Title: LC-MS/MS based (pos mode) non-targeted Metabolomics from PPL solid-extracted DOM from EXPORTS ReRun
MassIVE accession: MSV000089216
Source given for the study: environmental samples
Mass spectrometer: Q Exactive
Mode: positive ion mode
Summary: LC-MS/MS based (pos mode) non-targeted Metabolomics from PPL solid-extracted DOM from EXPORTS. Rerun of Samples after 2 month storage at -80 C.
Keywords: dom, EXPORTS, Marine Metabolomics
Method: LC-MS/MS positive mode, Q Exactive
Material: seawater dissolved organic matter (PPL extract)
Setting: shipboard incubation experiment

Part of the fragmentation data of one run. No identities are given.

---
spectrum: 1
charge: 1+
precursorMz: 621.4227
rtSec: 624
productMz: [74.097, 95.963, 147.186, 178.083, 183.162, 185.158, 217.999, 303.319, 400.903, 621.420]
intensity: [100, 2, 9, 3, 50, 12, 16, 4, 2, 3]

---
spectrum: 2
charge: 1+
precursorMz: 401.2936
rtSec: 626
productMz: [50.966, 57.071, 74.097, 80.948, 102.913, 147.185, 183.162, 217.095, 254.106, 303.323, 343.132, 343.221]
intensity: [3, 3, 100, 7, 3, 5, 10, 28, 3, 6, 11, 5]

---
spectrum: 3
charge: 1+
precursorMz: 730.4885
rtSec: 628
productMz: [74.097, 80.948, 147.186, 183.162, 185.159, 292.226, 403.287]
intensity: [100, 3, 14, 89, 14, 5, 2]

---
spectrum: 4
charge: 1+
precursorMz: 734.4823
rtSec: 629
productMz: [74.097, 80.949, 94.877, 147.185, 183.163, 184.074, 185.159, 208.914, 218.051, 664.003]
intensity: [100, 10, 5, 12, 47, 21, 40, 5, 24, 5]

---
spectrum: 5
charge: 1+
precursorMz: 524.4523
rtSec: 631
productMz: [57.071, 74.097, 80.948, 151.109, 218.237, 240.097, 303.330]
intensity: [10, 100, 5, 2, 13, 3, 4]

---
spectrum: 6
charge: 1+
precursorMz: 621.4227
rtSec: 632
productMz: [74.097, 147.186, 183.162, 185.160, 621.429]
intensity: [100, 8, 55, 13, 2]

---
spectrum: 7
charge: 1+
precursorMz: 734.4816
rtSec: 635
productMz: [74.097, 80.948, 147.186, 161.160, 180.832, 183.162, 184.073, 184.165, 185.159, 294.225, 303.334, 441.271]
intensity: [100, 7, 10, 3, 2, 49, 6, 3, 45, 4, 3, 2]

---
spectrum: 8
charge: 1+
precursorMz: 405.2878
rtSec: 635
productMz: [74.097, 75.101, 89.982, 116.871, 183.162, 185.159, 199.135, 303.309, 303.346]
intensity: [100, 4, 5, 4, 5, 11, 4, 8, 9]

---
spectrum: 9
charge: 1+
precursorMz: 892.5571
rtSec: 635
productMz: [73.084, 74.097, 147.185, 183.162, 185.160, 217.202, 217.229, 292.227, 303.334, 401.293, 403.290, 768.119]
intensity: [5, 62, 13, 100, 9, 23, 15, 6, 9, 18, 14, 5]

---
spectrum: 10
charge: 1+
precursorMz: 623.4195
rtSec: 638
productMz: [74.097, 147.186, 183.162, 185.159]
intensity: [100, 11, 40, 28]

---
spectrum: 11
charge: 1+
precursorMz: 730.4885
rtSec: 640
productMz: [57.071, 59.050, 74.097, 80.948, 147.185, 183.162, 185.159, 292.227, 303.338, 401.297]
intensity: [3, 3, 100, 2, 12, 67, 13, 3, 3, 2]

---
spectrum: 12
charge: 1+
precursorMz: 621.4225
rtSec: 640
productMz: [74.097, 80.948, 147.186, 183.162, 185.159, 217.226, 303.334]
intensity: [100, 2, 8, 55, 11, 12, 3]

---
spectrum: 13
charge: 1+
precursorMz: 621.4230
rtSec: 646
productMz: [74.097, 147.186, 183.162, 185.159, 219.036]
intensity: [100, 9, 51, 11, 3]

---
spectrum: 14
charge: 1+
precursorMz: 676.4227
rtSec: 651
productMz: [74.097, 89.913, 147.185, 183.162, 185.159, 303.339, 668.565]
intensity: [100, 4, 11, 48, 21, 6, 5]

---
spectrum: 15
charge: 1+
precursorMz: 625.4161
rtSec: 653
productMz: [74.097, 75.100, 147.186, 183.162, 184.165, 185.159, 303.329]
intensity: [100, 4, 8, 19, 3, 30, 2]

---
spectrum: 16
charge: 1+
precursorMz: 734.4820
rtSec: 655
productMz: [74.097, 75.100, 147.186, 183.162, 184.166, 185.159, 294.225, 303.348, 403.293]
intensity: [100, 2, 13, 51, 3, 49, 3, 2, 2]

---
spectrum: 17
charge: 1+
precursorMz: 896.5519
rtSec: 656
productMz: [74.097, 142.158, 147.186, 183.163, 185.159, 218.842, 292.229, 303.339, 377.681, 401.294, 403.290, 405.288, 437.993, 506.256, 815.914]
intensity: [100, 5, 16, 71, 44, 22, 5, 5, 5, 8, 19, 12, 4, 4, 4]

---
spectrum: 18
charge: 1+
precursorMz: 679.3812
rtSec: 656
productMz: [57.071, 74.097, 96.079, 132.055, 134.052, 147.057, 147.185, 183.163, 185.159, 205.144, 207.141, 241.121, 243.117, 350.186, 352.183, 526.047]
intensity: [3, 86, 6, 100, 19, 2, 4, 25, 7, 19, 4, 17, 7, 8, 7, 2]

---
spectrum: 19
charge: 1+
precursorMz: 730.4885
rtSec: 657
productMz: [74.097, 147.186, 183.162, 185.159, 292.228, 294.227, 401.296]
intensity: [100, 13, 83, 16, 5, 3, 2]

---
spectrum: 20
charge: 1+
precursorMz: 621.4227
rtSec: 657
productMz: [74.097, 147.186, 183.162, 185.159]
intensity: [100, 9, 43, 10]

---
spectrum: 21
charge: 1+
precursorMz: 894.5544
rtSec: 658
productMz: [74.097, 122.970, 147.186, 152.089, 183.162, 185.159, 269.282, 292.229, 294.225, 303.330, 328.361, 401.294, 403.292, 432.766]
intensity: [89, 3, 13, 3, 100, 25, 3, 8, 6, 5, 3, 14, 16, 3]

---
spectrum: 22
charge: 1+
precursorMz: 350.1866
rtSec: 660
productMz: [74.097, 96.079, 132.055, 135.119, 165.060, 303.340]
intensity: [100, 15, 68, 3, 4, 5]

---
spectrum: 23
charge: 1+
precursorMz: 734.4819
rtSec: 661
productMz: [74.097, 75.100, 147.186, 183.162, 184.166, 185.159, 294.225, 403.292, 405.289]
intensity: [100, 2, 12, 49, 3, 46, 4, 2, 2]

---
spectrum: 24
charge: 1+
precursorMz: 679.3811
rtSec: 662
productMz: [57.071, 74.097, 96.079, 132.055, 134.052, 147.186, 183.163, 185.159, 205.144, 207.141, 241.121, 243.117, 285.947, 350.186, 352.183, 485.955, 630.517, 646.355]
intensity: [3, 95, 7, 100, 22, 5, 21, 6, 15, 3, 14, 9, 3, 10, 8, 3, 2, 2]

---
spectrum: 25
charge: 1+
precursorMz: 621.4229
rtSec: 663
productMz: [74.097, 147.186, 183.162, 185.159]
intensity: [100, 9, 52, 13]

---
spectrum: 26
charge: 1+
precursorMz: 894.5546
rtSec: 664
productMz: [74.097, 147.186, 183.162, 185.159, 292.228, 294.224, 303.329, 401.294, 403.291, 405.287, 716.085]
intensity: [75, 15, 100, 31, 5, 4, 5, 15, 22, 4, 2]

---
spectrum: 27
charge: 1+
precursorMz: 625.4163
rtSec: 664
productMz: [74.097, 75.100, 147.186, 183.162, 184.165, 185.159, 303.330]
intensity: [100, 3, 8, 24, 2, 38, 5]

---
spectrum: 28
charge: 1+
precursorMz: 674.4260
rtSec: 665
productMz: [57.071, 74.097, 133.076, 147.186, 183.162, 185.159, 185.224, 218.014, 229.936, 292.228, 303.327, 309.226, 341.839, 513.874]
intensity: [2, 100, 3, 10, 67, 11, 2, 16, 2, 4, 4, 2, 2, 3]

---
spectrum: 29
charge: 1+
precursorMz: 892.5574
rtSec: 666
productMz: [74.097, 92.899, 147.185, 183.162, 185.159, 231.248, 269.934, 292.229, 357.434, 401.294, 403.295, 757.738]
intensity: [87, 4, 13, 100, 15, 3, 4, 5, 4, 15, 6, 4]

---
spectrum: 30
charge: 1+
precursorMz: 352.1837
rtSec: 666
productMz: [74.097, 96.079, 132.055, 134.052, 303.335]
intensity: [100, 17, 41, 18, 6]

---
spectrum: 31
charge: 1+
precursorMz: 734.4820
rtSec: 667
productMz: [74.097, 75.100, 147.186, 183.162, 184.166, 185.159, 294.226, 303.323, 405.287]
intensity: [100, 3, 11, 45, 3, 45, 3, 3, 2]

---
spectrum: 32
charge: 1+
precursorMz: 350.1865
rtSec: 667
productMz: [74.097, 96.079, 119.084, 132.055, 142.958, 210.890]
intensity: [100, 16, 3, 58, 4, 3]

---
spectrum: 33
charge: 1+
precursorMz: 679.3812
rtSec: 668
productMz: [57.071, 74.097, 75.100, 96.079, 132.055, 134.052, 147.185, 183.162, 185.157, 205.144, 207.141, 241.121, 243.118, 260.875, 303.328, 350.184, 352.182, 425.667]
intensity: [4, 100, 4, 6, 88, 18, 5, 18, 3, 15, 4, 10, 5, 3, 3, 5, 4, 3]

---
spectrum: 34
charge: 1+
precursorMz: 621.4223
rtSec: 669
productMz: [74.097, 147.186, 183.162, 185.159, 217.896]
intensity: [100, 9, 48, 12, 3]

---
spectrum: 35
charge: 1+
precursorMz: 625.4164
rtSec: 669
productMz: [74.097, 75.101, 132.132, 147.186, 164.915, 183.162, 184.165, 185.159, 186.163, 205.860, 217.008, 303.311, 303.345, 311.685, 372.147, 391.022]
intensity: [100, 3, 2, 11, 2, 28, 2, 42, 2, 2, 21, 3, 3, 2, 2, 2]

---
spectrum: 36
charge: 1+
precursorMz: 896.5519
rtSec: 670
productMz: [74.097, 147.186, 166.189, 183.163, 185.159, 217.874, 221.103, 303.329, 403.288, 405.287, 657.653, 669.046, 772.203]
intensity: [100, 12, 5, 60, 31, 37, 5, 9, 15, 6, 6, 5, 6]

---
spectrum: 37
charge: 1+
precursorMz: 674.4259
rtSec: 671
productMz: [74.097, 147.187, 155.882, 183.162, 185.159, 218.023, 292.224, 303.318, 328.079, 529.070]
intensity: [100, 8, 5, 50, 12, 22, 6, 6, 4, 5]

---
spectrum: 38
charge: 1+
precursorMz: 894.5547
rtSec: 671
productMz: [74.097, 147.185, 183.162, 185.159, 212.108, 217.021, 292.226, 294.221, 303.319, 303.352, 401.290, 403.290]
intensity: [100, 16, 100, 27, 5, 47, 7, 8, 8, 5, 9, 18]

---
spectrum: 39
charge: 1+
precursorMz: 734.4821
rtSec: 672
productMz: [57.070, 74.097, 75.100, 147.185, 183.162, 185.159]
intensity: [2, 100, 4, 10, 36, 32]

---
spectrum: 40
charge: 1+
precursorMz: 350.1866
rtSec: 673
productMz: [57.071, 59.002, 74.097, 96.079, 132.055, 230.138]
intensity: [4, 3, 100, 12, 63, 3]

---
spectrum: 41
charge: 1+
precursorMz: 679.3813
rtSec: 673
productMz: [57.070, 74.097, 75.100, 96.079, 132.055, 134.052, 147.185, 183.163, 185.160, 205.144, 225.198, 241.120, 350.184, 352.184]
intensity: [4, 100, 3, 4, 49, 10, 2, 10, 4, 8, 4, 8, 3, 4]

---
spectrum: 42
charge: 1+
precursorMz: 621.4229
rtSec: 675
productMz: [74.097, 147.186, 183.162, 185.159, 217.896]
intensity: [100, 10, 56, 15, 5]

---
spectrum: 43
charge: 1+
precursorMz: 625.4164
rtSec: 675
productMz: [52.929, 74.097, 147.185, 183.161, 185.159, 282.690, 445.162, 557.251]
intensity: [4, 100, 8, 24, 33, 4, 5, 5]

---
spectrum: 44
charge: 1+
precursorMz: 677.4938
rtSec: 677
productMz: [57.071, 74.097, 132.045, 132.055, 183.162, 217.240, 217.265, 303.329]
intensity: [5, 100, 3, 13, 3, 4, 13, 4]

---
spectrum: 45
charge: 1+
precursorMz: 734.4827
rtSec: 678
productMz: [57.071, 69.892, 74.097, 147.185, 162.034, 183.162, 185.159, 192.854, 303.317, 372.361]
intensity: [5, 5, 100, 6, 6, 43, 40, 6, 8, 6]

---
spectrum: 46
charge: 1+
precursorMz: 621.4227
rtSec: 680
productMz: [74.097, 147.186, 183.162, 185.160, 212.921, 217.024, 303.341, 364.286]
intensity: [100, 10, 50, 12, 3, 20, 4, 2]

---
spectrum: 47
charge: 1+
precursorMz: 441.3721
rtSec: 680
productMz: [57.071, 74.097, 142.964, 303.338, 309.886, 348.658, 409.463, 435.788]
intensity: [7, 100, 3, 5, 3, 5, 3, 3]

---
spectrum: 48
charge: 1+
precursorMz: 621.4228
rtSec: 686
productMz: [54.069, 74.097, 93.978, 147.186, 183.162, 185.159, 285.010, 303.317, 450.147, 546.911]
intensity: [5, 100, 6, 8, 39, 11, 5, 5, 5, 5]

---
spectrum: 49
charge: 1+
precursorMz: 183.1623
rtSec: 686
productMz: [56.943, 57.071, 72.938, 74.097, 97.969, 113.964, 131.974, 141.958, 154.990, 159.969]
intensity: [3, 9, 4, 100, 2, 22, 12, 3, 2, 7]

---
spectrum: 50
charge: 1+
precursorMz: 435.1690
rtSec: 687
productMz: [57.071, 74.097, 80.948, 82.945, 117.860, 217.870, 217.897, 303.329]
intensity: [12, 100, 10, 7, 4, 12, 16, 8]

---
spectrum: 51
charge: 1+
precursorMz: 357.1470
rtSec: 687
productMz: [62.000, 69.070, 73.047, 74.097, 82.945, 91.057, 164.086, 259.832, 287.008, 303.328, 357.146]
intensity: [6, 6, 6, 15, 6, 20, 5, 5, 13, 6, 100]

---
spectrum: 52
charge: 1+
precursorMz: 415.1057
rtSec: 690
productMz: [64.022, 73.047, 74.097, 77.085, 80.949, 82.945, 91.058, 131.867, 306.110, 344.977, 357.147, 401.489]
intensity: [6, 13, 11, 5, 34, 8, 25, 6, 6, 29, 100, 8]

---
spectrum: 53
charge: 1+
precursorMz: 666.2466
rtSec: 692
productMz: [57.071, 74.097, 80.948, 82.945, 116.844, 218.000, 218.027, 220.873, 303.333]
intensity: [14, 100, 8, 6, 4, 14, 17, 4, 8]

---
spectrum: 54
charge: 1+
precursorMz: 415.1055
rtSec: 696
productMz: [57.084, 76.041, 80.949, 82.945, 91.058, 303.330, 344.977, 357.147]
intensity: [5, 4, 22, 8, 11, 7, 10, 100]

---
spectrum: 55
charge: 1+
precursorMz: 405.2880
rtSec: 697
productMz: [74.097, 80.948, 82.945, 90.977, 185.160, 191.210]
intensity: [100, 12, 16, 7, 8, 6]

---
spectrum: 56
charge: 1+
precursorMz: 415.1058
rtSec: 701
productMz: [69.972, 74.097, 80.949, 82.945, 90.978, 128.030, 278.757, 303.338, 357.147, 398.173]
intensity: [4, 7, 25, 13, 5, 5, 5, 7, 100, 5]

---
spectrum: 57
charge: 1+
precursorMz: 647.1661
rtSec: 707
productMz: [60.012, 74.097, 80.948, 91.058, 118.031, 134.051, 237.993, 254.803, 314.243, 357.145, 647.167]
intensity: [4, 9, 5, 6, 4, 4, 5, 5, 4, 7, 100]

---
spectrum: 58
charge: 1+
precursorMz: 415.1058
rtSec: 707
productMz: [57.071, 57.893, 80.948, 82.945, 90.977, 125.037, 128.078, 190.045, 224.016, 357.146, 404.930]
intensity: [5, 5, 33, 12, 8, 5, 5, 7, 8, 100, 6]

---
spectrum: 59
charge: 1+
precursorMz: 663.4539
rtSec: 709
productMz: [55.028, 57.071, 74.097, 88.872, 129.987, 196.023, 251.047, 327.078, 383.142, 439.139, 439.204, 495.266, 551.329, 607.387, 624.608, 663.461]
intensity: [5, 23, 5, 2, 3, 3, 5, 36, 45, 4, 52, 100, 37, 6, 3, 4]

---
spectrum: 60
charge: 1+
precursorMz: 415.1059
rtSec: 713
productMz: [80.948, 82.945, 90.977, 303.317, 303.350, 357.147]
intensity: [28, 12, 5, 6, 7, 100]

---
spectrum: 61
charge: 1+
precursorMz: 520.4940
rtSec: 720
productMz: [57.071, 58.022, 74.097, 80.948, 218.057, 218.083, 265.800, 303.322]
intensity: [11, 2, 100, 4, 5, 11, 2, 4]

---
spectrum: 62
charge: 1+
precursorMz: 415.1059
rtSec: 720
productMz: [80.948, 82.945, 314.207, 357.147, 398.180]
intensity: [21, 14, 5, 100, 5]

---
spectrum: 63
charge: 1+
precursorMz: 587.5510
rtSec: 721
productMz: [55.981, 72.908, 74.097, 129.988, 217.790, 217.815, 233.190, 303.333, 487.978, 587.546]
intensity: [5, 4, 34, 11, 31, 11, 100, 9, 6, 23]

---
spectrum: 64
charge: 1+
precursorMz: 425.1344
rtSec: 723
productMz: [63.003, 69.012, 70.001, 90.977, 159.100, 217.226, 217.251, 303.336, 357.147, 362.973]
intensity: [5, 5, 4, 7, 6, 30, 14, 11, 100, 5]

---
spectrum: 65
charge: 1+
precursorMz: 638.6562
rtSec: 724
productMz: [57.071, 74.097, 121.965, 142.074, 236.988, 281.295, 282.279, 299.305, 303.337, 309.326, 310.310, 327.339, 426.431, 565.563, 578.543]
intensity: [8, 39, 5, 6, 6, 20, 91, 21, 14, 24, 100, 32, 6, 14, 7]

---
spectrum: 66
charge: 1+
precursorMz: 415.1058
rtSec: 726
productMz: [55.014, 80.948, 82.945, 90.977, 129.120, 303.338, 357.147]
intensity: [4, 28, 11, 7, 4, 8, 100]

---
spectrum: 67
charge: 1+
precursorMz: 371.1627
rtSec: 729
productMz: [74.097, 80.948, 91.058, 218.817, 294.959, 303.338, 371.164]
intensity: [12, 10, 7, 33, 6, 6, 100]

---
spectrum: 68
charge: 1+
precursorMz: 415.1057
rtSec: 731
productMz: [80.948, 82.945, 90.977, 150.866, 303.326, 330.049, 357.147, 359.000, 398.172]
intensity: [23, 10, 6, 3, 4, 3, 100, 3, 5]

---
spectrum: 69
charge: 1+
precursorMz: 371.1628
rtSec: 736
productMz: [68.089, 71.960, 74.096, 80.948, 129.987, 371.163]
intensity: [6, 6, 6, 13, 8, 100]

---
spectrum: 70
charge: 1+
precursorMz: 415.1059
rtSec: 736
productMz: [80.949, 82.945, 90.977, 218.062, 218.088, 350.809, 357.147, 398.171]
intensity: [22, 8, 5, 8, 10, 3, 100, 4]

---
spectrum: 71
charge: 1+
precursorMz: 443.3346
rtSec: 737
productMz: [55.958, 75.063, 80.948, 129.987, 282.067, 303.308, 303.342, 385.179, 443.335]
intensity: [3, 3, 7, 3, 3, 3, 6, 12, 100]

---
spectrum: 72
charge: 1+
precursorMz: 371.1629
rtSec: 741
productMz: [80.948, 98.919, 371.163]
intensity: [8, 5, 100]

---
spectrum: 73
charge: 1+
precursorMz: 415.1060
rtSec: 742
productMz: [80.949, 82.945, 90.977, 217.849, 303.333, 357.147, 398.173]
intensity: [26, 8, 4, 23, 5, 100, 3]

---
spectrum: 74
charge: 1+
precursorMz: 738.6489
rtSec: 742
productMz: [74.097, 80.099, 82.070, 94.094, 98.938, 302.177, 457.376, 520.880, 738.648]
intensity: [12, 5, 5, 4, 4, 4, 66, 5, 100]
